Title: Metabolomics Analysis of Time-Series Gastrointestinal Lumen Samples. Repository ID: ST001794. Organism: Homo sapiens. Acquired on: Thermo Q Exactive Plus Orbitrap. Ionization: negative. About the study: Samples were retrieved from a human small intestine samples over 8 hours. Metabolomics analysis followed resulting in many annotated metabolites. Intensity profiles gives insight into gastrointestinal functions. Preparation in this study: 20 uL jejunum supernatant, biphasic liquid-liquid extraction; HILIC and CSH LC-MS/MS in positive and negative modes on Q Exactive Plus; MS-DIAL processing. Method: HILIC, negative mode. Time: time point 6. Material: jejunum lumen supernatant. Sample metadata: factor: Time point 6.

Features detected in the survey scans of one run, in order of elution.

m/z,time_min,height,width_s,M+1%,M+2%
248.960,8.62,8.2e4,7,-,-
87.007,8.63,1.4e5,9,-,-
102.955,8.63,1.0e5,6,-,-
219.044,8.63,9.5e4,7,-,-
116.927,8.63,2.4e5,3,-,-
71.012,8.64,9.2e4,7,-,-
335.074,8.64,9.0e4,8,-,-
379.100,8.65,2.9e5,3,14,37
343.123,8.65,2.0e5,3,13,-
61.987,8.65,1.3e5,2,-,-
389.129,8.65,7.5e4,4,22,-
161.044,8.66,4.6e5,7,-,-
113.023,8.66,1.8e5,14,-,-
391.100,8.66,1.5e5,3,15,29
347.074,8.66,1.5e5,8,-,-
71.012,8.66,9.1e4,4,-,-
237.061,8.66,7.6e4,3,-,-
89.023,8.67,5.3e5,9,-,-
203.102,8.67,7.6e4,3,-,-
116.927,8.68,2.1e5,4,-,-
101.023,8.68,1.9e5,2,-,-
164.037,8.68,1.8e5,4,-,-
172.087,8.69,8.5e4,3,-,-
149.085,8.70,2.9e5,1,-,-
365.134,8.70,2.8e5,3,18,-
75.007,8.70,1.5e5,10,-,-
370.087,8.70,8.6e4,2,-,-
353.072,8.71,4.2e5,4,15,-
242.079,8.71,2.4e5,3,-,-
230.114,8.71,2.3e5,3,9,-
127.050,8.71,1.7e5,2,13,-
213.048,8.71,1.6e5,5,-,-
487.177,8.71,1.3e5,7,24,-
160.060,8.71,9.2e4,9,-,-
290.087,8.71,3.4e5,3,15,-
407.195,8.71,1.2e5,2,18,-
318.143,8.73,2.4e5,4,11,-
131.075,8.73,2.1e5,3,-,-
127.050,8.73,1.5e5,3,14,-
291.020,8.73,1.4e5,4,14,-
132.081,8.73,1.1e5,2,-,-
151.089,8.73,7.9e4,4,-,-
146.044,8.73,7.5e4,3,-,-
148.060,8.73,4.9e5,3,-,-
161.044,8.73,4.4e5,3,-,-
323.175,8.73,3.4e5,3,14,-
492.208,8.73,3.3e5,6,-,-
201.087,8.73,3.3e5,3,9,-
71.012,8.73,8.9e4,2,-,-
218.079,8.74,4.5e5,5,8,-
208.050,8.74,1.1e5,4,-,-
100.932,8.74,2.1e5,20,-,-
299.097,8.75,1.7e5,14,13,-
493.212,8.75,7.4e4,5,-,-
286.067,8.75,7.4e4,5,-,-
112.984,8.76,6.3e5,6,-,-
104.034,8.76,8.7e4,1,-,-
71.012,8.76,8.6e4,2,-,-
280.136,8.77,1.4e5,3,-,-
116.927,8.78,2.3e5,6,-,-
365.084,8.78,2.2e5,4,12,30
106.046,8.78,2.0e5,2,-,-
87.007,8.78,1.3e5,5,-,-
172.021,8.78,7.2e4,5,-,-
237.096,8.79,5.5e5,3,7,-
161.044,8.79,4.7e5,3,-,-
175.040,8.79,3.2e5,5,6,-
101.023,8.79,3.0e5,5,-,-
234.078,8.79,2.3e5,3,10,-
244.962,8.79,1.1e5,4,-,-
165.011,8.79,1.0e5,4,-,-
71.012,8.79,9.4e4,3,-,-
259.045,8.79,8.7e4,3,-,-
247.981,8.79,5.8e5,4,-,-
446.150,8.79,3.1e5,3,19,-
75.029,8.79,2.9e5,3,-,-
329.108,8.79,2.5e5,4,14,-
111.007,8.79,1.9e5,8,-,-
289.132,8.79,1.3e5,4,-,-
304.150,8.79,9.8e4,3,-,-
253.130,8.79,8.7e4,3,-,-
305.084,8.79,7.6e4,3,-,-
380.085,8.79,7.1e4,6,-,-
189.087,8.81,4.0e5,3,9,-
448.166,8.81,2.0e5,3,-,-
324.064,8.81,1.5e5,20,-,-
531.203,8.81,1.3e5,3,19,-
161.044,8.82,5.0e5,8,-,-
404.103,8.82,2.5e5,5,15,-
533.134,8.82,1.6e5,6,20,-
221.066,8.82,1.3e5,4,-,-
406.119,8.82,1.2e5,4,18,-
535.150,8.82,1.1e5,4,24,-
390.869,8.82,1.1e5,33,-,-
323.097,8.82,8.1e4,4,-,-
387.113,8.82,5.3e5,5,16,-
269.087,8.82,1.0e5,6,8,-
457.116,8.82,9.8e4,3,19,-
447.134,8.82,9.3e4,4,17,-
290.135,8.82,7.6e4,3,-,-
89.023,8.83,5.2e5,13,-,-
112.984,8.83,4.8e5,9,3,-
131.045,8.83,2.3e5,3,-,-
105.018,8.83,2.1e5,3,-,-
409.095,8.83,1.0e5,5,15,-
305.063,8.83,9.3e4,3,-,-
104.034,8.84,3.7e5,2,-,-
473.161,8.85,2.2e5,2,19,-
476.180,8.85,1.8e5,2,17,-
475.177,8.85,9.1e4,2,-,-
202.051,8.85,8.1e4,2,-,-
116.927,8.85,2.0e5,5,-,-
113.034,8.85,1.3e5,4,-,-
199.032,8.85,1.2e5,2,-,-
228.062,8.85,1.0e5,3,-,-
114.018,8.85,7.3e4,4,-,-
111.007,8.86,3.7e5,1,-,-
131.052,8.86,1.8e5,1,-,-
495.209,8.87,2.0e5,3,19,-
292.004,8.87,1.3e5,4,17,-
513.161,8.87,7.2e4,3,-,-
111.007,8.88,6.3e5,3,6,-
353.072,8.88,5.3e5,4,13,5
107.086,8.88,3.7e5,3,3,-
130.046,8.88,3.1e5,3,7,15
133.065,8.88,2.5e5,3,-,-
344.145,8.88,2.1e5,3,13,-
128.034,8.88,1.9e5,2,-,-
132.059,8.88,1.7e5,3,-,-
288.119,8.88,1.3e5,4,14,-
196.975,8.88,1.1e5,4,-,-
490.176,8.88,1.1e5,3,-,-
325.143,8.88,9.1e4,3,-,-
248.989,8.88,7.2e4,4,-,-
131.053,8.89,5.7e5,3,5,-
321.117,8.89,4.9e5,3,18,-
323.130,8.89,4.3e5,3,11,-
130.046,8.89,3.1e5,3,7,-
216.098,8.89,2.2e5,3,5,-
488.161,8.89,1.8e5,3,21,-
102.054,8.89,1.7e5,3,-,-
147.048,8.89,1.6e5,3,17,28
343.099,8.89,1.5e5,3,20,-
345.112,8.89,1.3e5,4,-,-
320.111,8.89,1.2e5,3,-,-
289.992,8.90,2.8e5,4,13,-
129.018,8.90,2.1e5,8,-,-
318.099,8.90,1.8e5,3,13,-
171.045,8.90,8.5e4,7,-,-
217.051,8.91,1.1e5,6,-,-
217.082,8.92,5.5e5,3,10,-
112.984,8.92,3.9e5,1,-,-
116.927,8.92,1.9e5,2,-,-
239.033,8.93,7.8e4,5,-,-
105.018,8.94,3.5e5,3,-,-
219.097,8.94,3.5e5,3,10,-
174.087,8.95,5.3e5,3,7,-
131.081,8.95,2.9e5,3,-,-
116.927,8.95,2.7e5,6,-,-
129.018,8.95,2.6e5,4,-,-
61.987,8.95,2.1e5,3,-,-
87.007,8.95,1.6e5,10,-,-
205.034,8.95,1.3e5,46,-,-
85.028,8.95,1.2e5,29,-,-
145.060,8.95,9.1e4,3,-,-
355.134,8.95,8.4e4,2,-,-
273.978,8.95,7.2e4,3,-,-
149.044,8.96,3.9e5,8,6,-
135.028,8.96,1.5e5,10,-,-
242.075,8.96,7.6e4,3,-,-
89.023,8.97,4.6e5,3,-,-
161.044,8.97,4.5e5,3,-,-
556.163,8.97,1.3e5,2,16,-
448.306,8.97,1.1e5,4,-,-
282.035,8.97,1.1e5,3,-,-
464.300,8.97,8.7e4,4,24,-
111.007,8.98,5.9e5,3,-,-
105.018,8.98,3.8e5,4,-,-
558.179,8.98,2.1e5,3,15,-
202.082,8.99,4.7e5,3,9,-
173.008,8.99,4.0e5,4,8,-
457.117,8.99,1.8e5,3,15,-
406.119,9.00,9.9e4,3,-,-
535.150,9.00,8.5e4,3,-,-
100.932,9.00,1.8e5,6,-,-
129.018,9.02,1.8e5,4,-,-
61.987,9.02,1.2e5,3,-,-
455.101,9.03,9.0e4,5,18,-
276.119,9.03,7.7e4,3,-,-
377.084,9.04,5.5e5,10,14,32
387.113,9.04,3.7e5,8,16,-
113.023,9.04,1.1e5,11,-,-
131.033,9.04,7.5e4,11,-,-
305.064,9.05,3.2e5,3,11,20
269.087,9.05,1.7e5,3,10,-
71.012,9.05,8.3e4,7,-,-
146.937,9.05,2.0e5,3,-,-
371.118,9.05,1.3e5,3,14,-
361.090,9.05,1.3e5,3,14,30
325.113,9.05,7.5e4,3,-,-
226.995,9.06,2.1e5,26,-,-
61.987,9.06,1.4e5,3,-,-
102.947,9.06,7.1e4,3,-,-
311.097,9.07,1.3e5,7,-,-
75.007,9.07,1.3e5,1,-,-
258.181,9.07,7.7e4,3,-,-
365.084,9.07,3.9e5,9,15,31
217.047,9.07,2.0e5,10,-,-
203.066,9.07,1.2e5,3,-,-
286.188,9.07,9.8e4,3,13,-
101.023,9.08,1.9e5,3,6,-
105.018,9.08,3.5e5,7,3,-
116.927,9.08,2.1e5,4,-,-
135.028,9.09,1.3e5,2,-,-
224.076,9.10,1.5e5,4,8,-
75.007,9.10,1.4e5,4,-,-
87.007,9.10,1.2e5,3,-,-
119.033,9.10,7.6e4,14,-,-
149.044,9.11,2.8e5,3,-,-
100.932,9.12,1.4e5,3,-,-
131.045,9.13,2.3e5,3,4,-
116.927,9.13,2.1e5,6,-,-
61.987,9.13,1.1e5,1,-,-
65.013,9.13,1.2e5,40,-,-
247.093,9.14,1.0e5,2,9,-
105.018,9.14,2.4e5,3,-,-
161.044,9.15,3.3e5,11,-,-
175.071,9.15,4.6e5,3,6,-
519.203,9.15,1.1e5,2,19,-
457.116,9.16,2.0e5,6,19,-
639.197,9.17,9.4e4,5,-,-
216.098,9.17,7.5e4,3,-,-
133.013,9.17,5.6e5,4,-,-
246.108,9.17,1.4e5,3,8,-
611.203,9.18,3.0e5,3,25,7
335.059,9.18,2.6e5,3,14,-
406.119,9.19,2.8e5,5,17,-
258.181,9.19,1.8e5,3,12,-
135.028,9.19,1.7e5,5,-,-
535.150,9.19,1.3e5,4,21,-
523.187,9.19,8.1e4,4,-,-
428.139,9.19,7.2e4,5,22,-
89.023,9.20,4.4e5,6,-,-
411.111,9.20,1.1e5,8,19,-
449.150,9.20,8.4e4,5,-,-
75.007,9.20,1.3e5,5,-,-
202.082,9.23,1.5e5,3,9,-
233.077,9.23,7.9e4,3,-,-
203.066,9.24,1.7e5,6,8,-
116.927,9.24,1.6e5,3,-,-
105.018,9.24,2.2e5,5,-,-
247.093,9.24,2.2e5,3,9,-
61.987,9.24,1.2e5,8,-,-
205.082,9.26,4.0e5,4,8,-
129.018,9.26,1.5e5,2,-,-
133.013,9.26,5.5e5,3,5,-
132.866,9.26,3.9e5,3,-,-
89.023,9.27,4.2e5,6,-,-
147.028,9.27,4.2e5,10,-,-
377.084,9.27,4.0e5,5,16,27
387.113,9.27,3.2e5,8,17,-
341.108,9.27,2.3e5,8,15,-
342.141,9.27,8.9e4,3,14,-
75.007,9.28,1.4e5,4,-,-
61.987,9.28,1.1e5,2,-,-
232.093,9.29,2.4e5,3,9,-
105.018,9.29,2.0e5,6,-,-
116.927,9.29,1.7e5,3,-,-
113.023,9.29,1.1e5,11,-,-
246.109,9.29,8.8e4,2,-,-
131.045,9.29,8.4e4,2,-,-
377.166,9.29,7.7e4,2,-,-
71.012,9.29,7.4e4,8,-,-
412.146,9.29,7.3e4,2,-,-
261.022,9.29,7.2e4,6,-,-
161.055,9.29,4.1e5,2,5,-
135.028,9.30,5.7e5,4,-,-
244.166,9.30,7.4e4,3,-,-
131.033,9.30,7.3e4,11,-,-
160.841,9.30,7.2e4,7,-,-
149.044,9.31,2.9e5,26,-,-
75.007,9.31,1.4e5,2,-,-
274.104,9.32,3.1e5,3,13,-
161.044,9.32,3.0e5,10,-,-
549.166,9.32,8.3e4,4,24,-
132.866,9.32,2.7e5,3,-,-
202.082,9.32,1.3e5,3,11,-
89.023,9.33,3.9e5,2,-,-
116.927,9.33,1.6e5,2,-,-
91.058,9.33,1.5e5,2,-,-
236.022,9.33,2.7e5,4,7,5
275.088,9.34,6.2e5,3,10,-
129.018,9.34,1.2e5,1,-,-
189.050,9.34,2.4e5,3,6,-
134.041,9.34,2.1e5,2,-,-
188.066,9.34,8.5e4,3,-,-
75.007,9.35,1.5e5,3,-,-
289.114,9.35,9.1e4,3,-,-
250.092,9.36,8.3e4,3,-,-
147.028,9.36,3.9e5,4,-,-
129.018,9.36,1.3e5,2,-,-
363.151,9.36,1.1e5,4,-,-
477.164,9.36,1.0e5,4,17,-
112.984,9.37,4.8e5,3,-,-
225.017,9.37,9.5e4,13,5,-
89.023,9.37,4.1e5,2,-,-
132.029,9.38,2.1e5,3,6,-
177.039,9.38,1.9e5,51,-,-
176.055,9.38,1.7e5,4,9,-
71.012,9.38,7.4e4,2,-,-
134.041,9.38,3.0e5,3,14,-
132.866,9.38,2.7e5,4,-,-
293.087,9.38,1.9e5,11,-,-
233.077,9.39,3.3e5,3,10,-
89.023,9.40,3.7e5,2,-,-
223.045,9.40,1.0e5,33,-,-
551.201,9.40,3.0e5,2,22,-
451.121,9.40,2.9e5,2,16,27
415.145,9.40,2.1e5,2,14,-
275.976,9.40,1.3e5,12,-,-
529.137,9.40,1.2e5,2,22,-
332.109,9.40,8.4e4,3,-,-
137.052,9.40,8.4e4,16,-,-
161.055,9.41,3.2e5,2,7,-
260.088,9.41,3.1e5,3,11,-
132.029,9.41,2.2e5,2,-,-
111.007,9.41,1.4e5,10,-,-
202.082,9.41,1.2e5,3,-,-
96.968,9.41,1.1e5,12,-,-
100.932,9.41,9.2e4,22,-,-
132.029,9.43,2.1e5,2,-,-
91.058,9.43,3.1e5,12,5,-
129.018,9.44,1.3e5,3,-,-
308.098,9.44,7.2e4,6,-,-
232.093,9.45,6.1e5,2,9,-
89.023,9.45,4.2e5,3,-,-
78.957,9.45,1.6e5,2,-,-
273.120,9.45,1.4e5,2,16,-
261.072,9.45,1.3e5,4,9,-
96.968,9.46,4.7e5,2,-,-
112.984,9.46,4.4e5,3,-,-
132.029,9.46,2.5e5,8,-,-
116.927,9.46,1.3e5,7,-,-
134.041,9.47,3.0e5,1,-,-
255.007,9.47,1.3e5,8,-,-
124.039,9.47,7.2e4,126,-,-
112.984,9.48,4.5e5,8,-,-
111.007,9.48,1.4e5,3,-,-
163.023,9.48,1.2e5,35,-,-
209.029,9.48,9.9e4,44,-,-
293.044,9.48,7.6e4,3,-,-
219.061,9.49,3.3e5,3,8,-
147.028,9.49,3.3e5,2,-,-
274.104,9.49,2.0e5,2,12,-
116.024,9.49,8.6e4,118,-,-
129.018,9.49,1.3e5,2,-,-
164.956,9.50,9.6e4,8,-,-
161.044,9.50,2.9e5,3,-,-
233.077,9.50,2.1e5,3,10,-
147.028,9.51,3.0e5,3,-,-
78.957,9.51,2.9e5,6,-,-
129.018,9.51,1.3e5,4,-,-
232.093,9.52,2.5e5,2,10,-
246.072,9.52,9.5e4,3,-,-
191.066,9.52,5.1e5,3,6,-
89.023,9.53,4.4e5,5,-,-
132.866,9.53,2.6e5,10,-,-
188.066,9.54,1.9e5,2,-,-
101.023,9.54,1.8e5,12,-,-
259.104,9.54,3.2e5,3,9,-
335.074,9.54,2.7e5,2,12,-
111.007,9.54,1.4e5,3,-,-
136.032,9.54,1.2e5,10,-,-
355.087,9.54,9.0e4,4,13,-
218.077,9.55,4.0e5,2,8,-
87.007,9.55,1.6e5,36,-,-
154.061,9.55,1.0e5,2,-,-
78.957,9.56,2.4e5,3,-,-
115.002,9.56,2.0e5,10,-,-
116.927,9.56,1.1e5,1,-,-
292.114,9.57,1.3e5,2,5,-
131.033,9.57,9.2e4,21,-,-
161.044,9.57,2.9e5,3,-,-
154.061,9.57,2.6e5,1,-,-
134.041,9.59,2.1e5,8,-,-
65.013,9.59,8.1e4,6,-,-
132.029,9.59,1.6e5,4,-,-
161.044,9.60,3.1e5,16,-,-
138.125,9.60,1.3e5,3,-,-
290.098,9.60,9.2e4,4,8,-
354.259,9.60,7.7e4,3,-,-
154.061,9.60,4.8e5,2,7,-
179.141,9.60,2.7e5,3,-,-
260.088,9.60,1.6e5,2,12,-
158.086,9.60,1.4e5,7,-,-
113.023,9.60,1.4e5,29,5,-
174.100,9.60,1.2e5,3,-,-
347.215,9.60,1.1e5,2,-,-
85.028,9.60,7.5e4,20,-,-
241.091,9.61,2.1e5,4,7,16
